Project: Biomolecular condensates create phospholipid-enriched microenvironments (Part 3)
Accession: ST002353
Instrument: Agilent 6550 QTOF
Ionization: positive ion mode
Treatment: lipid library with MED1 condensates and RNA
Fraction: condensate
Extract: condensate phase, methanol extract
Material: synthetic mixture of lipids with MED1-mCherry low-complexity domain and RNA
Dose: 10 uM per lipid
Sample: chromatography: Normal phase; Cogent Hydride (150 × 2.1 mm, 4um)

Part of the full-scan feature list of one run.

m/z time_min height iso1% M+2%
637.470 6.83 2.3e5 71 -
293.100 6.87 1.6e7 12 2
520.334 6.96 3.1e6 23 4
623.454 6.98 9.3e4 70 -
160.061 7.01 1.3e5 - -
659.483 7.16 2.3e5 74 -
921.244 7.18 7.8e4 34 -
209.103 7.26 3.3e5 9 -
231.084 7.26 2.0e5 9 -
226.130 7.26 7.3e4 - -
454.294 7.29 1.2e5 24 -
645.467 7.29 1.1e5 71 -
564.361 7.41 2.4e6 25 5
681.496 7.43 2.1e5 81 -
569.315 7.43 7.7e4 29 -
166.086 7.48 1.1e5 - -
341.097 7.53 7.5e4 - -
667.480 7.54 1.0e5 72 -
235.093 7.59 3.6e5 - -
371.076 7.61 8.3e4 - -
294.178 7.64 1.7e5 - -
703.509 7.69 1.9e5 76 -
237.113 7.76 2.1e5 - -
188.092 7.81 3.1e5 - -
608.387 7.82 1.7e6 28 6
689.493 7.82 7.8e4 74 -
613.341 7.84 1.2e5 30 -
194.103 7.89 3.4e6 7 1
253.129 7.91 5.0e5 11 3
385.124 7.91 1.8e5 13 -
275.111 7.92 9.0e5 12 2
270.155 7.92 3.8e5 12 2
363.142 7.92 1.0e5 14 -
725.522 7.94 1.4e5 82 -
132.102 7.94 1.1e5 9 -
127.073 8.02 8.9e5 4 -
371.327 8.07 1.3e5 22 -
225.149 8.12 2.3e5 - -
176.056 8.12 2.2e5 7 -
294.205 8.12 1.4e5 - -
